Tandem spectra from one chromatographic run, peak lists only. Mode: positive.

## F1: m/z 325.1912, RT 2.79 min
[110.0721,88] [120.0847,44] [129.1033,100] [136.0786,67] [140.0847,39] [157.1358,40] [169.1368,49] [197.1304,42] [228.1068,49] [244.1691,85]

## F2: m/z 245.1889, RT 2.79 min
[120.0314,50] [120.0828,61] [129.1042,100] [140.0635,42] [142.1249,43] [164.9289,40] [176.8928,54] [177.0860,42] [193.0977,45] [230.9286,41]

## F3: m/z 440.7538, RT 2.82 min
[110.0738,38] [129.1008,100] [213.0919,64] [215.1422,46] [316.1682,43] [331.1730,34] [391.2485,34] [422.1888,42] [432.2447,48] [436.2735,92]

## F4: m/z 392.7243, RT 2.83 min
[120.0794,65] [129.1031,63] [149.0225,100] [197.1267,56] [203.1053,60] [233.0414,63] [322.1034,57] [324.7232,59] [334.1545,82] [335.6619,75]

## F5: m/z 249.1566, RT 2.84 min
[96.0841,20] [110.0282,23] [113.1091,15] [129.1028,100] [139.0877,14] [169.1032,16] [200.9498,18] [213.1339,15] [241.1190,15] [243.1671,17]

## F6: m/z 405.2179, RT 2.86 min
[110.0710,33] [120.0830,37] [129.1032,100] [132.0806,26] [136.0768,36] [156.0721,27] [235.1195,26] [324.1334,26] [348.1685,27] [349.8730,25]

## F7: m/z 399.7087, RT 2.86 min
[110.0740,51] [113.0729,77] [120.0675,82] [129.1044,100] [132.1043,58] [136.0755,47] [197.1277,63] [202.1076,43] [314.1099,42] [367.1736,46]

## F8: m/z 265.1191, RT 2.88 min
[110.0723,75] [120.0830,100] [167.0365,32] [180.8988,30] [184.9660,30] [195.0914,37] [202.9296,31] [241.0939,35] [254.0518,34] [254.9650,31]

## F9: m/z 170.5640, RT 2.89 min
[102.0142,34] [112.0088,28] [116.9328,100] [124.9785,27] [132.0066,43] [133.9802,46] [134.9438,48] [152.9538,34] [154.9580,25] [167.0155,24]

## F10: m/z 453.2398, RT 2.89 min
[110.0731,25] [120.0805,24] [129.1024,53] [136.0777,100] [173.1287,71] [201.1220,26] [247.0823,25] [253.1695,25] [296.1253,32] [346.9199,26]

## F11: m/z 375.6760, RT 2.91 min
[129.1047,100] [136.0795,33] [185.0585,100] [203.0658,45] [219.0827,30] [240.1380,76] [247.0739,40] [260.2027,41] [300.0906,30] [312.9123,43]

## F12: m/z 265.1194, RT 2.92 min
[109.9667,36] [116.0719,64] [120.0814,100] [130.0672,66] [139.0126,38] [157.0396,38] [164.0865,36] [198.9041,37] [198.9392,35] [240.1894,36]

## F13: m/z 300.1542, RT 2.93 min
[120.0820,43] [121.0824,21] [127.0856,19] [129.1022,31] [136.0764,67] [137.0796,22] [165.0565,32] [197.1043,100] [214.1338,46] [228.1426,17]

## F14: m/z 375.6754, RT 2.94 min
[129.1034,100] [145.0605,55] [173.0939,32] [188.0836,33] [209.0995,27] [251.1533,27] [263.1424,51] [288.1352,31] [294.9041,34] [356.8890,48]

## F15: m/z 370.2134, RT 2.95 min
[110.0733,42] [111.0945,28] [120.0829,49] [129.1041,85] [173.1274,58] [187.1456,100] [188.1493,26] [226.1629,23] [227.1146,93] [268.0953,23]

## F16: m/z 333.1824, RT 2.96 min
[120.0817,56] [129.1060,53] [135.0697,45] [136.0781,63] [147.1146,62] [169.1361,60] [197.1316,50] [251.1038,100] [278.1548,67] [294.9110,49]

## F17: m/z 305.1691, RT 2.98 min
[120.0832,36] [122.0985,23] [129.1054,100] [141.1041,23] [170.0647,42] [173.1318,61] [198.1274,30] [209.0974,45] [226.1198,25] [260.9213,23]

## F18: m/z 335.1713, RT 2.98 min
[120.0821,73] [129.1042,75] [132.1011,61] [135.0661,42] [143.1183,50] [157.0310,41] [251.1089,100] [276.9070,56] [278.1516,42] [294.9115,48]

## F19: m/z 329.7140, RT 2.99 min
[120.0805,30] [121.0693,20] [129.1058,14] [136.0775,100] [137.0780,17] [166.0892,17] [216.1395,15] [253.8889,12] [285.1638,12] [311.2080,22]

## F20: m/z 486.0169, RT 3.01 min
[129.1021,53] [147.0824,65] [159.0953,42] [201.1248,84] [203.1066,92] [215.1405,90] [228.1355,37] [231.1024,100] [260.1685,56] [414.9475,40]

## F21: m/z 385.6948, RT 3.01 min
[120.0854,93] [136.0791,100] [229.1628,99] [241.1422,68] [251.1091,74] [278.1606,72] [279.6917,67] [318.1651,69] [357.1472,71] [367.1530,66]

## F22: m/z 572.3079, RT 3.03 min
[129.1058,43] [203.1014,47] [231.1050,84] [407.2003,52] [456.2169,49] [464.7266,100] [465.2270,61] [507.2706,71] [507.7815,62] [524.7224,47]

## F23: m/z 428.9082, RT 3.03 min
[124.0882,47] [129.1024,57] [132.1012,93] [136.0750,71] [157.1360,61] [173.1312,73] [183.1160,46] [201.1252,74] [228.1416,46] [229.1583,100]

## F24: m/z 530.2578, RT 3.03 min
[120.0817,43] [121.0868,40] [166.0879,60] [231.1004,40] [263.1411,100] [264.1471,44] [267.1056,29] [294.1475,29] [450.7725,40] [498.4987,48]

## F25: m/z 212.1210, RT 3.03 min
[106.9666,35] [115.9686,61] [119.0612,100] [119.9420,32] [122.9510,45] [124.9731,88] [133.9799,66] [136.9539,32] [142.9868,51] [193.9532,35]

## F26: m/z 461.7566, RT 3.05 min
[150.0558,59] [165.0557,43] [182.0813,100] [187.1448,43] [201.1264,54] [263.1387,42] [314.6780,65] [315.1795,44] [357.2304,70] [461.7619,48]

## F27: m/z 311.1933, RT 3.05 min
[110.0720,51] [157.1351,45] [166.0641,56] [181.1099,21] [207.1252,36] [209.1072,30] [235.1221,100] [236.1268,16] [304.1790,8] [306.1627,11]

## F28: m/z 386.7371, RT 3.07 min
[129.1036,30] [136.0730,22] [159.1115,25] [183.1159,24] [201.1252,100] [215.1418,26] [229.1569,23] [257.1643,24] [258.1486,57] [275.1713,31]

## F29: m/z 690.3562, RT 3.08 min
[155.0807,39] [226.1180,41] [251.1108,41] [344.1490,33] [387.2273,100] [388.2437,35] [435.1985,69] [456.2501,37] [472.2835,33] [688.3671,34]

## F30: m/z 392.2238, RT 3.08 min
[120.0821,65] [124.0889,100] [129.1039,69] [136.0775,61] [149.0252,37] [181.1124,27] [229.1576,68] [232.1429,29] [247.1502,27] [281.1270,27]

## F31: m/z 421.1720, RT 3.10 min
[120.0831,35] [199.1849,30] [291.1089,27] [299.1383,24] [306.0868,28] [349.1363,37] [355.1675,29] [362.1512,37] [372.1426,50] [421.1713,100]

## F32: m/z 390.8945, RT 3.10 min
[102.0543,51] [114.0944,57] [124.0886,40] [129.1049,71] [136.0751,70] [149.0248,69] [213.1595,44] [229.1549,100] [231.1723,41] [311.6879,40]

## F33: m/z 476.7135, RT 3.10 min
[113.0721,37] [120.0809,74] [159.0931,100] [229.1482,43] [245.1902,41] [312.1744,36] [342.1682,38] [427.2113,35] [463.5335,36] [470.1425,36]

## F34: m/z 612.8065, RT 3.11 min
[166.0869,80] [231.1010,72] [243.1327,73] [330.1720,78] [367.2255,77] [371.6820,83] [402.1639,79] [431.6982,75] [474.1469,83] [589.7469,100]

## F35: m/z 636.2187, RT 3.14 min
[185.1695,23] [400.2141,17] [481.2869,20] [513.6616,18] [553.6788,28] [587.2315,65] [587.7228,30] [588.2358,32] [590.7401,18] [636.2210,100]

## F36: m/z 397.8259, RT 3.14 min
[120.0815,73] [129.1068,67] [166.0885,60] [185.1691,58] [315.1796,51] [321.1754,100] [327.1593,51] [367.1973,62] [379.1123,47] [395.2059,46]

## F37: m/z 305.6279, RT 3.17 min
[120.0791,63] [205.1070,46] [227.1667,46] [227.8821,53] [245.8962,100] [263.9131,55] [285.1127,55] [287.9123,45] [297.0713,48] [303.1229,82]

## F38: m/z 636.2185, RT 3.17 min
[295.1774,41] [378.6862,34] [381.8764,32] [460.8166,32] [542.7868,34] [553.5128,34] [587.7622,53] [590.2399,73] [634.2695,42] [636.2127,100]

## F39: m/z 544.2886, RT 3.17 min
[245.1902,28] [424.4862,44] [442.9843,29] [451.4980,100] [452.0094,31] [480.9938,27] [498.5052,48] [499.0032,43] [507.5021,31] [508.0031,45]

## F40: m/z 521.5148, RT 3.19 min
[136.0764,42] [229.1638,55] [243.1347,43] [398.7263,46] [442.4907,48] [451.4953,81] [451.9902,45] [459.2373,41] [480.4846,53] [507.5056,100]

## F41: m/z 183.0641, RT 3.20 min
[89.9491,27] [98.9587,28] [114.0336,26] [115.9690,27] [116.9612,35] [124.9754,36] [133.9796,100] [134.9429,36] [142.9835,49] [176.9792,48]

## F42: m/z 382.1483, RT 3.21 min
[106.0656,100] [118.0657,63] [127.0508,55] [160.0434,62] [173.0716,61] [178.0875,81] [200.0391,41] [201.0665,68] [233.0955,45] [259.0782,48]

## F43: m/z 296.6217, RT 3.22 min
[117.9970,46] [120.0811,100] [171.0706,27] [186.9246,26] [194.9335,40] [214.9230,36] [220.7545,25] [222.7549,25] [230.9377,44] [262.0460,29]

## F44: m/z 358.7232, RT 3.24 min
[120.0802,36] [132.1043,55] [165.0670,42] [185.1089,38] [201.1268,100] [209.1052,43] [217.1425,38] [253.1739,48] [254.0792,47] [318.1654,49]

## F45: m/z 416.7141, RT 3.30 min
[110.0724,40] [120.0810,37] [198.1122,31] [201.1256,32] [212.1134,53] [263.1408,100] [286.1472,46] [294.1717,41] [320.1749,28] [416.7116,24]

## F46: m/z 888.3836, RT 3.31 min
[229.1598,51] [409.2123,100] [510.3884,47] [559.1805,54] [576.2147,57] [577.1826,52] [740.2668,56] [757.2898,50] [805.2748,47] [888.3815,72]

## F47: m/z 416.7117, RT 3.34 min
[132.1027,82] [136.0779,100] [165.0552,64] [173.1310,100] [215.1420,93] [251.1030,55] [254.1351,47] [333.3728,52] [370.1450,46] [404.0979,43]

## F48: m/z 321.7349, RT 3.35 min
[120.0825,100] [130.0858,38] [143.1213,96] [147.1151,39] [166.0888,35] [199.1833,69] [229.1628,35] [244.0230,32] [246.1838,34] [260.9284,31]

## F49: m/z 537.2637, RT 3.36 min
[120.0826,76] [136.0752,100] [137.0789,50] [205.0909,38] [231.1027,71] [233.0945,42] [241.0828,46] [259.0946,79] [398.2065,37] [408.1165,38]

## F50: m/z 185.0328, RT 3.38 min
[92.0469,24] [97.9609,72] [106.9655,29] [108.0439,30] [115.9702,27] [124.9739,56] [133.9804,100] [137.0028,33] [155.0137,38] [173.0267,18]

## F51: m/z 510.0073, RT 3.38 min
[110.0773,59] [120.0810,89] [172.1212,49] [187.1542,52] [201.1263,81] [240.0999,71] [251.1533,100] [271.8296,56] [295.1330,55] [410.1091,54]

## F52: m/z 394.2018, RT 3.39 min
[110.0721,50] [120.0816,41] [136.0803,26] [149.0240,26] [173.0952,27] [198.1106,25] [201.1252,100] [225.1028,44] [235.1143,56] [310.0226,28]

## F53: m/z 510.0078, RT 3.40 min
[116.0714,40] [120.0824,100] [132.1022,43] [173.1308,64] [201.1233,44] [213.1592,47] [215.1452,56] [277.1218,40] [295.1364,49] [378.1341,52]

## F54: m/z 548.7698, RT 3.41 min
[136.0746,93] [173.0936,67] [215.1429,76] [229.1217,100] [306.1494,56] [369.1825,71] [381.1934,81] [451.5109,60] [507.5186,79] [519.0073,74]

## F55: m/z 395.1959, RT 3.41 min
[116.0701,38] [129.1036,43] [165.0618,33] [202.1280,45] [235.1135,100] [262.7907,32] [309.1013,43] [345.8420,33] [356.6809,31] [377.9013,53]

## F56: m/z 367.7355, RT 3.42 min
[110.0714,55] [120.0821,32] [132.1036,36] [133.1050,21] [157.1356,54] [166.0637,28] [235.1209,100] [255.8015,18] [306.1608,45] [336.1452,19]

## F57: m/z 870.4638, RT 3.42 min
[185.0933,34] [215.1457,47] [398.1627,39] [466.2497,38] [497.2488,68] [628.3319,100] [629.3420,91] [640.3112,40] [641.3018,46] [739.3613,53]

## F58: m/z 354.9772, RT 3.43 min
[138.0720,70] [155.0803,98] [199.1852,82] [265.1123,72] [266.1600,78] [270.1929,79] [287.1414,70] [294.9052,84] [295.9062,74] [312.9136,100]

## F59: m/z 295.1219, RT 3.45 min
[120.0810,78] [151.0733,45] [160.0481,47] [214.9208,100] [215.0742,51] [232.9304,58] [270.9105,46] [272.0561,47] [274.1577,51] [282.0498,47]

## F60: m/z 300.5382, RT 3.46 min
[116.0765,46] [129.1035,100] [222.9361,44] [231.9338,44] [239.9335,46] [240.1431,71] [243.9546,52] [271.0918,43] [290.9093,54] [296.1116,44]

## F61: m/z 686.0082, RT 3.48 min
[239.1357,14] [286.1788,100] [287.1818,27] [310.1439,14] [401.2459,40] [459.2170,23] [540.1009,15] [554.2669,16] [568.8631,15] [667.8091,15]

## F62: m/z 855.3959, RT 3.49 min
[531.2211,100] [576.7842,50] [630.2984,53] [644.0202,55] [644.0370,61] [701.3774,56] [741.3538,77] [742.3718,91] [829.6563,49] [855.3958,60]

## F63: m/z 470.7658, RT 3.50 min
[120.0829,100] [121.0846,39] [170.0604,44] [200.1386,37] [228.1366,54] [229.1236,56] [233.1697,43] [234.1693,70] [248.1634,48] [313.2041,41]

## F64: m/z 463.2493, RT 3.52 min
[120.0797,47] [182.0812,53] [201.1236,69] [215.1389,47] [225.0966,51] [229.1595,56] [235.1184,100] [263.1405,95] [328.2221,56] [347.0051,49]

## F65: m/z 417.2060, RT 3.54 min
[110.0710,94] [120.0809,60] [129.1046,29] [143.1205,43] [252.1474,46] [263.1420,100] [278.1259,51] [295.1482,24] [389.1613,41] [406.1830,31]

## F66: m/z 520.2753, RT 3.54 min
[159.0949,86] [175.0725,94] [217.0854,75] [416.1524,74] [442.4937,97] [451.5019,100] [498.4972,81] [507.5032,80] [508.0107,72] [512.2469,72]

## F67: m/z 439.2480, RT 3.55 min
[129.1010,53] [159.0953,44] [201.1299,100] [202.1243,50] [203.1366,34] [234.1912,34] [273.1338,33] [389.8592,41] [419.0196,33] [428.1709,35]

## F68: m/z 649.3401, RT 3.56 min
[136.0779,100] [169.0592,21] [204.1059,45] [215.1378,17] [278.1163,48] [350.1404,21] [351.1436,22] [367.1666,23] [590.1819,16] [627.8199,21]

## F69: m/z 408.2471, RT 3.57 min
[156.1246,60] [266.0561,68] [266.9138,58] [303.9088,66] [323.2259,61] [381.1249,60] [391.1334,60] [401.2296,59] [406.2265,100] [406.7176,66]

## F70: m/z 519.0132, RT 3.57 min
[120.0807,49] [201.0900,31] [229.1568,31] [288.1262,29] [410.1856,35] [468.6921,29] [480.4879,41] [498.4972,100] [507.5047,40] [509.2650,29]

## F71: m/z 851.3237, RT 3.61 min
[229.1585,100] [230.1598,23] [244.1318,16] [508.9776,21] [548.2905,22] [644.0208,19] [704.4377,17] [757.1294,17] [768.6807,17] [851.3207,51]

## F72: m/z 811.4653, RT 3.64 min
[252.1362,29] [323.2144,17] [330.1684,18] [351.2149,23] [567.2812,25] [568.2905,17] [680.3643,49] [681.3666,18] [698.3741,17] [811.4712,100]

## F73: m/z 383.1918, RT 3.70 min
[197.1298,100] [259.9979,35] [292.9012,39] [295.1057,55] [331.1636,35] [346.1690,55] [356.1437,35] [361.1592,82] [361.6534,59] [365.1568,37]

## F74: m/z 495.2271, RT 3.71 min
[91.0586,41] [120.0830,42] [184.1341,34] [201.1220,39] [381.3127,34] [396.1594,92] [397.1931,34] [400.1589,36] [420.6541,35] [495.2221,100]

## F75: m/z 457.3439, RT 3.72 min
[130.0778,37] [170.1514,38] [183.1516,59] [199.1849,67] [227.1807,100] [266.1632,75] [280.8979,36] [308.1493,37] [311.0501,43] [435.6936,37]

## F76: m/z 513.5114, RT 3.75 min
[120.0829,100] [171.1174,53] [215.1453,79] [233.1475,62] [289.8232,84] [318.1793,56] [353.2550,84] [368.8635,53] [448.2391,69] [467.8583,64]

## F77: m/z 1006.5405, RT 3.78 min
[244.1374,54] [246.1260,30] [700.3764,39] [728.2145,36] [804.7497,32] [836.3941,33] [851.7683,33] [877.0331,38] [944.0016,98] [1006.5317,100]

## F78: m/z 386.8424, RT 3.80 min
[120.0794,100] [132.1058,37] [178.0908,41] [197.9482,37] [223.9506,41] [284.9349,40] [298.1150,39] [372.1428,60] [375.1702,76] [385.2140,54]

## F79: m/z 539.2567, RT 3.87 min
[231.1166,18] [232.1157,16] [249.1276,23] [263.1425,100] [264.1460,28] [277.1168,13] [297.1631,17] [395.9937,12] [442.4991,12] [451.4957,14]

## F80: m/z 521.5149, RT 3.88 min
[278.1196,68] [279.1772,66] [393.8224,57] [424.4703,76] [442.4895,100] [451.4890,65] [457.1234,58] [480.4869,55] [498.4971,97] [507.5014,75]

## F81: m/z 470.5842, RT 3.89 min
[110.0760,34] [132.1027,100] [136.0797,33] [155.0826,25] [208.0748,42] [225.1004,91] [240.1736,39] [410.7106,21] [424.7100,51] [425.2037,28]

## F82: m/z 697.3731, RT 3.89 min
[110.0773,61] [136.0764,46] [256.1326,35] [428.8704,43] [470.3087,53] [492.2444,37] [571.9908,49] [579.9240,39] [683.2752,42] [697.3820,100]

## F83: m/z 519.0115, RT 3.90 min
[339.1609,31] [424.4882,39] [433.4869,35] [442.4951,54] [461.1543,33] [475.2527,33] [480.4926,36] [495.3401,36] [498.5028,100] [508.0262,32]

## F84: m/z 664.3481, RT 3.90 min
[118.0835,41] [147.1124,42] [279.1374,100] [279.1661,41] [316.1201,50] [375.2147,77] [430.2232,41] [583.7164,43] [597.2766,42] [644.3308,42]

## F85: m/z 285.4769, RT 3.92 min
[130.0691,72] [132.0793,83] [159.0974,100] [170.0598,82] [216.9194,52] [260.9165,65] [262.9310,57] [269.9216,87] [270.1228,56] [271.9166,70]

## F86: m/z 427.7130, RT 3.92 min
[170.0588,57] [185.1678,30] [256.1071,31] [302.1040,31] [326.1019,33] [369.1870,61] [392.1953,100] [392.6946,69] [414.6558,30] [427.7089,71]

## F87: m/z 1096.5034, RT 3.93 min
[582.7791,42] [842.4196,43] [880.6143,41] [954.2190,40] [981.7535,40] [985.4797,40] [1008.3268,42] [1013.6802,38] [1034.6404,48] [1096.5028,100]

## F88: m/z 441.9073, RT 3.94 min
[110.0726,80] [132.1026,67] [136.0747,49] [307.1754,33] [326.2457,32] [362.3147,32] [367.2004,69] [381.1939,100] [393.8777,32] [394.1596,37]

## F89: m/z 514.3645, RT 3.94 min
[129.1036,92] [143.1175,65] [171.1123,100] [227.0947,58] [231.1707,73] [254.1553,68] [259.1610,53] [283.1371,77] [284.1990,67] [356.1625,55]

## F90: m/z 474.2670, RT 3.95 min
[136.0818,56] [201.1220,69] [253.1673,90] [260.1519,62] [278.1561,73] [283.7034,55] [357.0269,60] [391.2380,100] [413.2792,55] [418.8241,55]

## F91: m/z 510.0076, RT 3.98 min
[120.0805,70] [279.1063,52] [299.1212,51] [388.8948,100] [390.8909,50] [399.1762,50] [414.6772,49] [419.4475,50] [438.9848,60] [480.2116,49]

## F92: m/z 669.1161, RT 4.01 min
[143.1191,100] [169.1032,88] [171.1134,95] [175.0744,70] [217.1210,97] [230.1641,67] [271.1462,74] [476.7985,58] [562.4684,60] [619.7753,56]

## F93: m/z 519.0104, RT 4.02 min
[394.3913,40] [428.4007,41] [433.4847,59] [442.4870,65] [451.4979,92] [480.4781,100] [480.5140,46] [493.3091,41] [499.4902,46] [507.5081,82]

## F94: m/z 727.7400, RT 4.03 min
[187.1469,90] [215.1413,100] [229.1538,24] [471.2264,29] [546.8143,34] [608.7563,25] [638.0869,26] [725.3709,24] [725.8641,35] [727.7504,28]

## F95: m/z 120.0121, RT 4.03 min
[97.9902,100] [105.0721,24] [106.0679,57] [116.9336,55]

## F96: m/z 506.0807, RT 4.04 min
[185.1637,58] [186.1155,54] [187.1459,100] [188.1464,58] [297.0062,44] [358.0956,46] [388.8954,68] [391.8738,46] [394.6997,46] [485.4856,49]

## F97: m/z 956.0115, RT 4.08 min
[283.1505,53] [458.2476,100] [583.3098,67] [598.2936,53] [659.3452,60] [729.4044,99] [741.8599,57] [742.3936,57] [871.4547,53] [954.0100,74]

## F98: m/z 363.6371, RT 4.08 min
[127.0899,39] [170.0595,57] [225.9116,38] [249.9059,39] [295.0783,53] [299.8711,41] [318.1638,100] [325.6600,42] [338.9184,71] [340.8968,44]

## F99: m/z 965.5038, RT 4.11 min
[443.7522,66] [458.2534,100] [472.2681,61] [556.4338,54] [644.0264,53] [756.0643,55] [898.7013,70] [922.7123,55] [961.9786,94] [962.5364,54]

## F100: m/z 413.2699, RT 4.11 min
[274.9062,64] [284.0587,55] [292.9079,58] [310.9190,51] [314.8524,54] [316.8547,100] [334.8593,62] [352.8712,74] [354.8379,55] [370.8855,87]

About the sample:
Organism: Homo sapiens
Acquired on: maXis
Run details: clinical group: cystic fibrosis; method: Bruker maXis qTOF, positive mode, LC-MS/MS; material: sputum; extract: ethyl acetate then methanol
Dataset: CF Sputum Samples Exacerbation Longitudinal
